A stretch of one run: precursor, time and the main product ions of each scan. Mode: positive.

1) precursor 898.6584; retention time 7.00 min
mass=323.112;height=100, mass=305.100;height=35, mass=259.097;height=25, mass=277.107;height=9, mass=287.092;height=9, mass=379.177;height=8,
mass=231.102;height=6, mass=478.289;height=6, mass=261.111;height=5, mass=886.102;height=5, mass=451.109;height=5, mass=213.091;height=5,
mass=526.882;height=5, mass=295.118;height=5

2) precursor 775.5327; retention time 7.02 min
mass=775.534;height=100, mass=247.060;height=16, mass=221.081;height=12, mass=663.413;height=11, mass=265.070;height=10, mass=193.087;height=6,
mass=219.066;height=6, mass=283.082;height=5, mass=491.262;height=4, mass=551.281;height=2, mass=175.076;height=2, mass=379.139;height=1,
mass=237.077;height=1, mass=335.221;height=1

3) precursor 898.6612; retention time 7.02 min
mass=323.113;height=100, mass=305.102;height=32, mass=259.097;height=21, mass=287.092;height=14, mass=379.176;height=7, mass=277.107;height=6,
mass=241.086;height=6, mass=420.204;height=6, mass=231.102;height=5, mass=581.807;height=4, mass=162.899;height=3, mass=185.098;height=3

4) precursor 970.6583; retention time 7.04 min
mass=970.659;height=100, mass=308.164;height=23, mass=326.174;height=18, mass=372.181;height=18, mass=354.171;height=16, mass=336.159;height=15,
mass=418.185;height=12, mass=910.636;height=11, mass=344.187;height=11, mass=382.165;height=6, mass=400.175;height=6, mass=390.192;height=4,
mass=281.155;height=4, mass=298.181;height=3

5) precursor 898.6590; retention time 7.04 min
mass=323.113;height=100, mass=259.096;height=19, mass=287.091;height=19, mass=305.102;height=12, mass=277.108;height=11, mass=379.176;height=8,
mass=241.086;height=7, mass=650.304;height=6, mass=213.091;height=6, mass=480.484;height=6, mass=689.454;height=6, mass=215.104;height=5,
mass=222.933;height=5

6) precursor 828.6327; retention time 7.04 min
mass=828.633;height=100, mass=391.283;height=71, mass=575.429;height=14, mass=83.011;height=4, mass=349.237;height=3, mass=584.056;height=3,
mass=463.298;height=3, mass=749.057;height=3, mass=327.252;height=2, mass=84.045;height=2

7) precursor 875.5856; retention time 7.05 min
mass=875.587;height=100, mass=323.113;height=45, mass=259.096;height=45, mass=287.091;height=34, mass=305.102;height=28, mass=213.091;height=25,
mass=241.086;height=21, mass=277.107;height=21, mass=231.102;height=20, mass=815.564;height=18, mass=295.117;height=9, mass=243.102;height=8,
mass=703.435;height=8, mass=215.107;height=7

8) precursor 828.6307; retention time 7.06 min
mass=828.633;height=100, mass=391.282;height=60, mass=575.430;height=18, mass=207.135;height=6, mass=267.156;height=4, mass=783.407;height=4,
mass=132.866;height=4

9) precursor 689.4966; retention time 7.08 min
mass=689.497;height=100, mass=577.373;height=25, mass=465.246;height=11, mass=353.123;height=2, mass=403.244;height=1, mass=340.061;height=1

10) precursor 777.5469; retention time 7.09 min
mass=777.549;height=100, mass=221.081;height=71, mass=249.076;height=65, mass=267.085;height=40, mass=193.086;height=8, mass=285.097;height=7,
mass=177.091;height=5, mass=717.525;height=5, mass=239.092;height=5, mass=149.096;height=5, mass=223.098;height=4, mass=255.998;height=4,
mass=704.960;height=4, mass=131.888;height=3

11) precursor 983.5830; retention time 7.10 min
mass=915.604;height=100, mass=335.219;height=42, mass=671.489;height=39, mass=685.465;height=19, mass=645.344;height=12, mass=85.029;height=7,
mass=736.778;height=7, mass=108.085;height=6, mass=164.177;height=6, mass=235.285;height=5, mass=78.008;height=5, mass=81.000;height=4

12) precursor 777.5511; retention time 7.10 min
mass=777.549;height=100, mass=249.075;height=34, mass=221.081;height=31, mass=267.086;height=23, mass=285.094;height=7, mass=414.221;height=5,
mass=574.157;height=5, mass=310.868;height=4, mass=193.087;height=4, mass=397.482;height=4, mass=91.032;height=3

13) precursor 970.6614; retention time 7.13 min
mass=970.655;height=100, mass=354.171;height=19, mass=326.174;height=19, mass=308.165;height=16, mass=910.636;height=8, mass=418.188;height=6,
mass=372.183;height=6, mass=400.175;height=5, mass=344.189;height=5, mass=767.681;height=5, mass=232.089;height=5, mass=280.167;height=4,
mass=356.140;height=4

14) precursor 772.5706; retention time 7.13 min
mass=772.571;height=100, mass=335.219;height=39, mass=391.282;height=38, mass=519.368;height=10, mass=575.430;height=6, mass=207.136;height=5,
mass=83.011;height=3, mass=151.073;height=2, mass=279.157;height=2, mass=595.626;height=1, mass=429.050;height=1, mass=236.813;height=1,
mass=376.769;height=1, mass=159.917;height=1

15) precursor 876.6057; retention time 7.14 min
mass=876.607;height=100, mass=323.112;height=20, mass=305.101;height=14, mass=236.093;height=13, mass=324.116;height=11, mass=282.098;height=7,
mass=259.096;height=6, mass=260.100;height=6, mass=278.110;height=6, mass=277.106;height=5, mass=338.161;height=5, mass=254.102;height=4,
mass=231.101;height=4, mass=816.580;height=4

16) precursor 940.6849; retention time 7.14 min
mass=940.688;height=100, mass=768.542;height=18, mass=880.664;height=11, mass=282.150;height=10, mass=374.157;height=9, mass=284.164;height=9,
mass=328.156;height=8, mass=656.413;height=7, mass=546.943;height=6, mass=346.163;height=6, mass=304.325;height=6, mass=156.966;height=5,
mass=226.954;height=5, mass=657.454;height=5

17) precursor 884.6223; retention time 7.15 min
mass=884.621;height=100, mass=282.150;height=16, mass=328.155;height=16, mass=374.163;height=11, mass=302.176;height=6, mass=824.604;height=6,
mass=300.159;height=6, mass=256.169;height=5, mass=600.349;height=5, mass=284.165;height=5, mass=712.457;height=4, mass=414.149;height=3,
mass=630.850;height=3, mass=154.802;height=3

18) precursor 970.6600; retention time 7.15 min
mass=970.659;height=100, mass=354.172;height=17, mass=326.175;height=11, mass=308.165;height=10, mass=418.187;height=9, mass=280.170;height=8,
mass=910.629;height=8, mass=226.953;height=7, mass=372.181;height=7, mass=336.158;height=7, mass=521.247;height=6, mass=919.366;height=6,
mass=483.122;height=5, mass=598.347;height=5

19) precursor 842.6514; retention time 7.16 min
mass=842.648;height=100, mass=730.526;height=20, mass=618.399;height=11, mass=506.271;height=3, mass=209.993;height=2, mass=535.462;height=2,
mass=802.076;height=2, mass=174.844;height=2

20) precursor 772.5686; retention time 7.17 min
mass=772.570;height=100, mass=335.219;height=70, mass=391.282;height=24, mass=519.365;height=19, mass=605.603;height=4, mass=83.011;height=4,
mass=253.141;height=4, mass=226.951;height=4, mass=287.986;height=4, mass=103.985;height=3, mass=76.025;height=2

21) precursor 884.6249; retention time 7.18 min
mass=884.623;height=100, mass=374.161;height=11, mass=824.595;height=11, mass=328.155;height=9, mass=712.478;height=9, mass=300.159;height=8,
mass=282.149;height=8, mass=284.165;height=7, mass=310.142;height=5, mass=256.169;height=4, mass=302.175;height=4, mass=488.227;height=3,
mass=600.355;height=3, mass=346.166;height=2

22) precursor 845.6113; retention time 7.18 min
mass=845.612;height=100, mass=297.097;height=22, mass=279.086;height=20, mass=207.102;height=14, mass=785.589;height=12, mass=189.091;height=10,
mass=233.081;height=9, mass=673.467;height=9, mass=235.097;height=8, mass=561.340;height=8, mass=217.086;height=7, mass=261.076;height=6,
mass=251.091;height=6, mass=161.096;height=6

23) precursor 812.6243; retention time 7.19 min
mass=297.097;height=100, mass=279.087;height=51, mass=353.159;height=35, mass=235.097;height=26, mass=207.102;height=21, mass=233.080;height=11,
mass=217.086;height=9, mass=189.091;height=9, mass=251.091;height=7, mass=261.075;height=7, mass=161.096;height=3, mass=297.131;height=3,
mass=205.087;height=3, mass=335.148;height=2

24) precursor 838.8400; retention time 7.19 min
mass=226.952;height=100, mass=158.964;height=40, mass=90.977;height=24, mass=362.928;height=13, mass=430.915;height=9, mass=294.940;height=3

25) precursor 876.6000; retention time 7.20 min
mass=876.607;height=100, mass=323.115;height=38, mass=259.097;height=22, mass=245.081;height=19, mass=287.092;height=16, mass=260.101;height=16,
mass=282.097;height=16, mass=221.082;height=15, mass=236.094;height=10, mass=324.117;height=10, mass=816.573;height=9, mass=305.102;height=9,
mass=306.104;height=8, mass=288.094;height=7

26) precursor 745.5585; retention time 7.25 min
mass=745.560;height=100, mass=633.438;height=20, mass=521.313;height=13, mass=409.187;height=8, mass=421.921;height=2, mass=183.790;height=2,
mass=378.676;height=2, mass=149.073;height=2, mass=390.245;height=2

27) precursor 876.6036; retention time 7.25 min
mass=876.612;height=100, mass=305.106;height=21, mass=323.112;height=13, mass=245.081;height=13, mass=816.599;height=11, mass=287.092;height=11,
mass=847.964;height=9, mass=221.082;height=8, mass=259.099;height=7, mass=557.213;height=7, mass=468.082;height=7, mass=361.054;height=7,
mass=610.256;height=6

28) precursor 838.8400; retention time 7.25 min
mass=226.952;height=100, mass=158.964;height=48, mass=362.927;height=26, mass=90.977;height=23, mass=430.915;height=22, mass=294.939;height=3,
mass=575.748;height=3, mass=401.478;height=2, mass=203.770;height=2, mass=232.914;height=2, mass=537.147;height=2, mass=638.326;height=2,
mass=419.483;height=2

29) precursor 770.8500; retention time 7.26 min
mass=226.952;height=100, mass=158.964;height=44, mass=90.977;height=25, mass=362.928;height=23, mass=430.913;height=12, mass=294.938;height=4,
mass=718.554;height=2, mass=132.132;height=2

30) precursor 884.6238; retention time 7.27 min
mass=884.624;height=100, mass=824.603;height=18, mass=282.150;height=12, mass=256.170;height=11, mass=600.351;height=11, mass=374.160;height=9,
mass=300.160;height=9, mass=145.065;height=9, mass=712.477;height=8, mass=328.155;height=7, mass=254.156;height=7, mass=488.230;height=7,
mass=284.164;height=6, mass=772.505;height=4

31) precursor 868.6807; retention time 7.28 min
mass=297.097;height=100, mass=279.087;height=38, mass=207.102;height=17, mass=520.368;height=9, mass=233.081;height=6, mass=421.851;height=6,
mass=328.914;height=6, mass=189.091;height=5, mass=430.298;height=5, mass=235.096;height=5, mass=353.031;height=5, mass=96.969;height=4,
mass=410.202;height=4, mass=112.936;height=4

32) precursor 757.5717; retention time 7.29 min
mass=757.572;height=100, mass=431.252;height=11, mass=515.381;height=11, mass=645.446;height=9, mass=432.236;height=5, mass=319.127;height=3,
mass=358.237;height=3, mass=320.111;height=1, mass=376.247;height=1, mass=543.381;height=1, mass=246.111;height=1, mass=516.363;height=1,
mass=544.365;height=1, mass=306.204;height=1

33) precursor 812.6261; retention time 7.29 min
mass=297.097;height=100, mass=279.086;height=58, mass=353.161;height=33, mass=233.081;height=25, mass=261.076;height=18, mass=251.092;height=12,
mass=189.091;height=10, mass=187.076;height=4, mass=465.291;height=4, mass=409.224;height=4, mass=205.085;height=4, mass=235.097;height=3,
mass=215.071;height=3, mass=545.599;height=3

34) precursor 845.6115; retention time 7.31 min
mass=845.613;height=100, mass=279.086;height=35, mass=297.097;height=26, mass=233.081;height=21, mass=261.076;height=19, mass=207.102;height=12,
mass=785.592;height=10, mass=189.092;height=9, mass=251.091;height=8, mass=673.468;height=8, mass=217.086;height=7, mass=235.097;height=7,
mass=205.086;height=6, mass=187.076;height=5

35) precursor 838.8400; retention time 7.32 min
mass=226.952;height=100, mass=158.965;height=47, mass=90.977;height=34, mass=362.927;height=24, mass=430.915;height=17, mass=289.045;height=3

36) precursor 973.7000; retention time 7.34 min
mass=973.694;height=100, mass=913.666;height=28, mass=287.093;height=25, mass=333.098;height=22, mass=351.106;height=20, mass=305.101;height=11,
mass=259.097;height=11, mass=241.085;height=8, mass=689.428;height=8, mass=801.544;height=7, mass=340.390;height=7, mass=271.099;height=7,
mass=956.545;height=6, mass=91.931;height=6

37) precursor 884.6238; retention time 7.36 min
mass=884.624;height=100, mass=824.599;height=27, mass=374.161;height=21, mass=282.150;height=18, mass=256.169;height=10, mass=346.166;height=9,
mass=712.475;height=9, mass=600.357;height=9, mass=328.156;height=8, mass=392.172;height=7, mass=284.164;height=7, mass=390.783;height=6,
mass=332.119;height=5, mass=310.147;height=5

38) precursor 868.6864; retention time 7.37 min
mass=297.097;height=100, mass=279.086;height=87, mass=261.075;height=38, mass=233.082;height=36, mass=251.091;height=27, mass=207.102;height=8,
mass=430.294;height=7, mass=205.086;height=7, mass=431.295;height=6, mass=484.163;height=6, mass=612.448;height=5, mass=171.215;height=5,
mass=119.948;height=5, mass=269.102;height=5

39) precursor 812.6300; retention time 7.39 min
mass=279.087;height=100, mass=297.096;height=71, mass=233.080;height=17, mass=261.077;height=10, mass=409.225;height=7, mass=207.103;height=7,
mass=774.993;height=7, mass=549.978;height=7, mass=782.645;height=7, mass=353.159;height=6, mass=205.087;height=6, mass=251.092;height=6,
mass=596.632;height=6, mass=592.174;height=6

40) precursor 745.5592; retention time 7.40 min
mass=745.560;height=100, mass=633.434;height=18, mass=521.309;height=15, mass=409.185;height=9, mass=503.300;height=2, mass=391.174;height=2,
mass=279.047;height=1, mass=297.058;height=1, mass=459.314;height=1, mass=477.318;height=1, mass=643.086;height=1, mass=427.127;height=1,
mass=186.079;height=1, mass=116.032;height=1

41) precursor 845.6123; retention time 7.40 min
mass=845.613;height=100, mass=279.086;height=47, mass=297.097;height=40, mass=233.081;height=39, mass=261.076;height=31, mass=251.092;height=25,
mass=205.086;height=15, mass=187.076;height=8, mass=189.092;height=6, mass=785.592;height=5, mass=217.086;height=5, mass=561.343;height=5,
mass=207.102;height=5, mass=215.071;height=5

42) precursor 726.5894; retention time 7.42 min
mass=253.071;height=100, mass=181.050;height=50, mass=209.081;height=31, mass=309.133;height=27, mass=163.075;height=25, mass=327.143;height=20,
mass=235.061;height=20, mass=207.066;height=18, mass=271.082;height=15, mass=181.086;height=7, mass=153.055;height=6, mass=135.080;height=6,
mass=225.076;height=3, mass=179.071;height=3

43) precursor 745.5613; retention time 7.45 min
mass=745.560;height=100, mass=633.435;height=25, mass=521.310;height=12, mass=409.185;height=8, mass=503.297;height=1, mass=459.310;height=1,
mass=277.243;height=1, mass=565.210;height=1, mass=338.299;height=1, mass=116.033;height=1, mass=82.906;height=1, mass=320.388;height=1

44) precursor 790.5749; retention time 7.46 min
mass=790.579;height=100, mass=548.394;height=11, mass=678.454;height=10, mass=436.271;height=4, mass=279.088;height=3, mass=465.247;height=3,
mass=167.793;height=3, mass=464.256;height=2, mass=92.909;height=2, mass=344.831;height=2, mass=332.998;height=2, mass=536.287;height=2

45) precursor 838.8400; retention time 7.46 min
mass=226.952;height=100, mass=158.964;height=42, mass=90.977;height=28, mass=430.915;height=22, mass=362.926;height=19, mass=294.939;height=5,
mass=496.555;height=2, mass=200.017;height=2, mass=115.863;height=2, mass=134.847;height=2, mass=186.065;height=2, mass=75.007;height=2

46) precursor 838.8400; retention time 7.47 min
mass=226.952;height=100, mass=158.964;height=46, mass=90.977;height=30, mass=430.915;height=24, mass=362.928;height=21, mass=294.938;height=4,
mass=498.899;height=3, mass=765.908;height=2, mass=251.103;height=2, mass=764.254;height=2, mass=112.054;height=2, mass=192.782;height=2,
mass=166.861;height=2

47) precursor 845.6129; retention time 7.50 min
mass=845.614;height=100, mass=279.087;height=60, mass=297.097;height=51, mass=251.092;height=23, mass=233.081;height=23, mass=261.076;height=19,
mass=205.086;height=14, mass=785.589;height=5, mass=187.076;height=5, mass=673.465;height=5, mass=215.071;height=4, mass=417.295;height=3,
mass=177.092;height=3, mass=271.121;height=3

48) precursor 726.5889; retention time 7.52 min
mass=685.437;height=100, mass=253.071;height=82, mass=181.050;height=44, mass=163.076;height=26, mass=209.081;height=24, mass=207.066;height=19,
mass=309.133;height=15, mass=235.061;height=15, mass=181.086;height=10, mass=327.143;height=10, mass=271.081;height=9, mass=153.055;height=9,
mass=135.081;height=7, mass=161.060;height=7

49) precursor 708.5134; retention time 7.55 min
mass=495.267;height=100, mass=607.393;height=66, mass=439.204;height=60, mass=551.329;height=57, mass=663.455;height=50, mass=383.142;height=34,
mass=327.078;height=16, mass=439.157;height=1

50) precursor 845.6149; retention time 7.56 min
mass=845.614;height=100, mass=279.087;height=80, mass=297.097;height=35, mass=233.081;height=25, mass=251.092;height=21, mass=205.087;height=16,
mass=207.102;height=13, mass=261.076;height=11, mass=189.091;height=8, mass=187.076;height=4, mass=785.587;height=4, mass=235.096;height=4,
mass=269.101;height=4, mass=215.070;height=3

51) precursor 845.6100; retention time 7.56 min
mass=845.612;height=100, mass=279.087;height=66, mass=297.097;height=40, mass=233.081;height=30, mass=251.092;height=25, mass=205.086;height=22,
mass=235.097;height=12, mass=261.076;height=12, mass=189.091;height=11, mass=207.103;height=6, mass=187.076;height=4, mass=785.582;height=4,
mass=215.071;height=4, mass=161.097;height=4

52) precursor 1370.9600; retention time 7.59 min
mass=495.267;height=100, mass=439.204;height=61, mass=663.455;height=43, mass=551.329;height=40, mass=607.392;height=31, mass=383.142;height=18,
mass=327.078;height=3, mass=708.517;height=2, mass=291.876;height=2, mass=396.099;height=2, mass=116.110;height=2, mass=130.966;height=2

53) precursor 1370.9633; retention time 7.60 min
mass=495.267;height=100, mass=439.204;height=63, mass=663.456;height=48, mass=551.330;height=37, mass=607.393;height=34, mass=383.141;height=26,
mass=327.079;height=8, mass=708.514;height=2, mass=663.567;height=2, mass=411.906;height=2, mass=221.743;height=2, mass=542.315;height=2,
mass=1148.852;height=1, mass=606.144;height=1

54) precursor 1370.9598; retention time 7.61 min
mass=663.455;height=100, mass=495.267;height=83, mass=439.204;height=53, mass=607.393;height=45, mass=551.329;height=33, mass=383.141;height=24,
mass=327.079;height=7, mass=708.509;height=4, mass=967.247;height=2, mass=1023.923;height=2, mass=878.278;height=2, mass=849.638;height=2,
mass=816.904;height=2, mass=554.172;height=2

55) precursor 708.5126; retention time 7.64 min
mass=495.267;height=100, mass=439.204;height=59, mass=551.329;height=42, mass=607.392;height=39, mass=383.141;height=34, mass=663.455;height=29,
mass=327.078;height=14

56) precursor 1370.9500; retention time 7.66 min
mass=663.455;height=100, mass=495.266;height=66, mass=607.393;height=52, mass=551.328;height=42, mass=439.203;height=33, mass=383.142;height=13,
mass=708.514;height=4, mass=327.078;height=4, mass=742.712;height=3, mass=655.719;height=3, mass=383.754;height=2, mass=709.579;height=2,
mass=495.196;height=2, mass=96.974;height=2

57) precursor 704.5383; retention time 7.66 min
mass=286.144;height=100, mass=322.165;height=100, mass=495.266;height=94, mass=434.291;height=84, mass=462.287;height=80, mass=304.154;height=79,
mass=195.003;height=78, mass=350.160;height=77, mass=551.331;height=54, mass=607.393;height=53, mass=190.123;height=53, mass=245.117;height=34,
mass=439.204;height=31, mass=663.454;height=28

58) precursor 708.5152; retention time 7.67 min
mass=495.267;height=100, mass=607.393;height=60, mass=551.329;height=56, mass=439.204;height=49, mass=663.455;height=38, mass=383.141;height=24,
mass=167.980;height=10, mass=327.078;height=9, mass=401.208;height=6, mass=466.231;height=4, mass=185.991;height=3, mass=124.938;height=3,
mass=423.189;height=3, mass=287.196;height=3

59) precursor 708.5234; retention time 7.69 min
mass=495.267;height=100, mass=607.393;height=69, mass=551.329;height=59, mass=439.204;height=56, mass=663.455;height=49, mass=167.980;height=41,
mass=383.142;height=29, mass=401.207;height=28, mass=124.938;height=17, mass=466.231;height=16, mass=185.991;height=15, mass=423.189;height=14,
mass=327.078;height=13, mass=287.196;height=10

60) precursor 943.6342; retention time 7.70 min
mass=198.975;height=100, mass=943.638;height=91, mass=739.451;height=79, mass=90.977;height=22, mass=158.964;height=20, mass=226.952;height=8,
mass=164.931;height=7, mass=645.343;height=7, mass=675.466;height=6, mass=423.194;height=6, mass=714.427;height=6, mass=155.164;height=5,
mass=77.927;height=4

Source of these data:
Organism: Bacillus subtilis
Mass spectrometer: Q Exactive
Sample: medium: LB; material: whole cells
Title: Bacilus subtilis fungus interaction II
Keywords: B. subtilis, non-targted metabolomics, Microbe-Microbe interaction, Chemical Ecology
Accession: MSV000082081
